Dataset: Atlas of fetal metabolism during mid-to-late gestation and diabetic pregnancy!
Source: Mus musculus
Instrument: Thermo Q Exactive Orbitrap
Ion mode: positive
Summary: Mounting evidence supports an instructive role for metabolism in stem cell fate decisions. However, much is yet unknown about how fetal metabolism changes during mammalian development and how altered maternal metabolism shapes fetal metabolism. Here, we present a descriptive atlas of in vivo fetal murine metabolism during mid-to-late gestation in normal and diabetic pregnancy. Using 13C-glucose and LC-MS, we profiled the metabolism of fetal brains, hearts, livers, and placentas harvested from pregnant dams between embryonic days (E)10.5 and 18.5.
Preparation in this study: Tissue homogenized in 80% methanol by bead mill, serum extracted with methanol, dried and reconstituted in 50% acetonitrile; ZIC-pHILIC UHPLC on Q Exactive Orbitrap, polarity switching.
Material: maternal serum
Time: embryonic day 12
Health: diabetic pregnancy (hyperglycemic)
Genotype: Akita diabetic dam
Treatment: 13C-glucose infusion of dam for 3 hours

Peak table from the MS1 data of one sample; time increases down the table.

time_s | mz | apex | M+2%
14 | 213.132 | 3.6e3 | -
18 | 167.154 | 2.8e4 | -
18 | 171.089 | 1.2e4 | -
18 | 288.143 | 5.1e3 | -
21 | 338.882 | 4.8e3 | -
24 | 212.135 | 1.3e4 | -
24 | 410.182 | 4.3e3 | -
24 | 182.165 | 4.0e3 | -
31 | 257.061 | 5.0e3 | -
31 | 315.251 | 4.7e3 | -
38 | 300.926 | 4.7e3 | -
38 | 344.890 | 4.2e3 | -
41 | 122.096 | 3.9e3 | -
45 | 239.128 | 4.6e3 | -
45 | 141.065 | 4.5e3 | -
45 | 115.095 | 4.5e3 | -
52 | 227.163 | 4.8e3 | -
52 | 231.050 | 4.4e3 | -
52 | 243.194 | 4.0e3 | -
55 | 147.080 | 4.7e3 | -
55 | 295.971 | 4.1e3 | -
59 | 212.052 | 1.8e4 | -
59 | 478.026 | 5.7e3 | -
59 | 538.010 | 5.3e3 | -
59 | 460.033 | 4.6e3 | -
59 | 204.159 | 4.2e3 | -
62 | 212.114 | 1.5e4 | -
62 | 408.366 | 5.1e3 | -
62 | 255.231 | 4.9e3 | -
62 | 147.076 | 4.3e3 | -
62 | 179.106 | 4.2e3 | -
62 | 247.226 | 4.2e3 | -
62 | 198.096 | 4.1e3 | -
65 | 262.123 | 7.5e3 | -
65 | 91.054 | 6.1e3 | -
65 | 173.128 | 5.7e3 | -
65 | 209.128 | 4.8e3 | -
65 | 424.184 | 4.8e3 | -
65 | 315.251 | 4.6e3 | -
65 | 265.165 | 4.3e3 | -
65 | 239.098 | 4.1e3 | -
65 | 213.015 | 4.0e3 | -
65 | 171.124 | 4.0e3 | -
69 | 212.174 | 5.7e4 | -
69 | 342.200 | 1.9e4 | -
69 | 212.139 | 1.3e4 | -
69 | 186.106 | 6.9e3 | -
69 | 171.120 | 6.3e3 | -
69 | 234.169 | 6.3e3 | -
69 | 174.148 | 4.5e3 | -
69 | 241.144 | 4.3e3 | -
75 | 212.081 | 1.6e4 | -
85 | 430.275 | 3.4e5 | -
85 | 405.271 | 3.2e5 | -
85 | 391.494 | 3.1e5 | -
85 | 479.308 | 2.4e5 | -
88 | 392.768 | 3.3e5 | -
88 | 357.213 | 3.2e5 | -
88 | 804.550 | 3.1e5 | -
88 | 87.399 | 2.9e5 | -
88 | 876.557 | 2.5e5 | -
88 | 877.559 | 2.2e5 | -
90 | 521.655 | 3.4e5 | -
90 | 463.781 | 3.3e5 | -
90 | 506.252 | 3.2e5 | -
90 | 820.581 | 3.0e5 | -
90 | 667.947 | 3.0e5 | -
90 | 87.063 | 2.9e5 | -
90 | 394.351 | 2.6e5 | -
90 | 792.549 | 2.6e5 | -
90 | 498.802 | 2.4e5 | -
90 | 391.283 | 2.4e5 | -
90 | 102.063 | 2.2e5 | -
90 | 405.522 | 2.2e5 | -
93 | 105.069 | 3.6e5 | -
93 | 434.031 | 3.2e5 | -
93 | 482.403 | 2.8e5 | -
93 | 374.577 | 2.6e5 | -
93 | 725.465 | 2.4e5 | -
96 | 325.320 | 3.5e5 | -
96 | 343.197 | 3.4e5 | -
96 | 532.382 | 2.9e5 | -
96 | 297.425 | 2.9e5 | -
96 | 226.216 | 2.6e5 | -
96 | 449.147 | 2.5e5 | -
99 | 118.065 | 3.6e5 | -
99 | 331.246 | 3.4e5 | -
99 | 317.231 | 3.3e5 | -
99 | 404.422 | 3.2e5 | -
99 | 271.225 | 3.1e5 | -
99 | 348.200 | 3.1e5 | -
99 | 343.258 | 2.9e5 | -
99 | 140.382 | 2.9e5 | -
99 | 179.179 | 2.7e5 | -
99 | 211.156 | 2.2e5 | -
101 | 152.106 | 3.6e5 | -
101 | 149.132 | 3.6e5 | -
101 | 81.069 | 3.5e5 | -
101 | 123.117 | 3.3e5 | -
101 | 403.992 | 3.3e5 | -
101 | 274.083 | 3.1e5 | -
101 | 95.085 | 3.1e5 | -
101 | 128.107 | 2.8e5 | -
101 | 297.231 | 2.8e5 | -
101 | 163.148 | 2.7e5 | -
104 | 305.257 | 3.6e5 | -
104 | 324.216 | 3.4e5 | -
104 | 577.528 | 3.3e5 | -
104 | 385.163 | 3.2e5 | -
104 | 272.257 | 3.2e5 | -
104 | 558.505 | 3.0e5 | -
104 | 326.304 | 2.7e5 | -
107 | 274.215 | 3.2e5 | -
107 | 263.211 | 3.2e5 | -
107 | 195.137 | 2.8e5 | -
107 | 453.439 | 2.8e5 | -
107 | 333.310 | 2.7e5 | -
107 | 277.227 | 2.5e5 | -
107 | 274.164 | 2.3e5 | -
110 | 288.252 | 3.2e5 | -
110 | 183.149 | 3.2e5 | -
110 | 127.111 | 2.8e5 | -
110 | 135.116 | 2.8e5 | -
110 | 147.116 | 2.7e5 | -
110 | 181.122 | 2.6e5 | -
110 | 107.070 | 2.0e5 | -
112 | 169.122 | 3.3e5 | -
112 | 264.208 | 3.3e5 | -
112 | 271.177 | 3.2e5 | -
112 | 235.180 | 2.9e5 | -
112 | 240.158 | 2.9e5 | -
112 | 223.114 | 2.6e5 | -
115 | 207.137 | 3.6e5 | -
115 | 216.195 | 3.2e5 | -
115 | 450.174 | 3.1e5 | -
115 | 244.190 | 2.9e5 | -
115 | 324.200 | 2.7e5 | -
118 | 238.119 | 3.4e5 | -
118 | 250.164 | 2.1e5 | -
120 | 167.106 | 3.5e5 | -
120 | 214.143 | 3.1e5 | -
120 | 236.166 | 2.7e5 | -
123 | 217.171 | 2.9e5 | -
123 | 280.308 | 2.6e5 | -
123 | 140.107 | 1.1e5 | -
126 | 137.080 | 3.2e5 | -
126 | 385.341 | 2.4e5 | -
129 | 217.154 | 2.9e5 | -
129 | 439.388 | 1.7e5 | -
129 | 336.249 | 1.1e5 | -
132 | 162.112 | 3.1e5 | -
132 | 282.309 | 2.1e5 | -
132 | 201.123 | 1.5e5 | -
132 | 316.174 | 1.1e5 | -
132 | 352.245 | 1.0e5 | -
135 | 158.081 | 1.9e5 | -
135 | 144.101 | 1.7e5 | -
135 | 223.153 | 1.3e5 | -
135 | 283.228 | 1.3e5 | -
135 | 138.091 | 1.1e5 | -
135 | 216.122 | 9.2e4 | -
135 | 248.148 | 8.2e4 | -
138 | 342.310 | 2.4e5 | -
138 | 509.277 | 1.7e5 | -
138 | 202.107 | 1.4e5 | -
138 | 172.125 | 1.3e5 | -
138 | 245.037 | 1.2e5 | -
138 | 209.138 | 1.1e5 | -
141 | 251.102 | 3.6e5 | -
141 | 100.076 | 3.0e5 | -
141 | 313.320 | 1.8e5 | -
144 | 86.060 | 1.6e5 | -
144 | 187.126 | 1.1e5 | -
144 | 172.159 | 1.1e5 | -
144 | 469.398 | 1.0e5 | -
144 | 246.169 | 1.0e5 | -
144 | 172.152 | 8.8e4 | -
144 | 380.254 | 7.9e4 | -
144 | 226.083 | 7.1e4 | -
147 | 218.174 | 2.4e5 | -
147 | 214.154 | 2.1e5 | -
147 | 304.247 | 6.9e4 | -
149 | 132.102 | 2.1e5 | -
149 | 332.330 | 9.1e4 | -
149 | 532.353 | 8.9e4 | -
149 | 127.050 | 5.7e4 | -
153 | 609.343 | 2.9e5 | -
153 | 404.326 | 2.2e5 | -
153 | 201.236 | 1.9e5 | -
153 | 123.057 | 1.9e5 | -
153 | 150.058 | 1.7e5 | -
153 | 123.040 | 1.6e5 | -
153 | 124.052 | 9.1e4 | -
153 | 305.302 | 7.7e4 | -
153 | 323.109 | 5.5e4 | -
153 | 150.038 | 5.3e4 | -
153 | 243.097 | 5.1e4 | -
153 | 246.133 | 5.1e4 | -
156 | 282.405 | 2.5e5 | -
156 | 210.109 | 1.5e5 | -
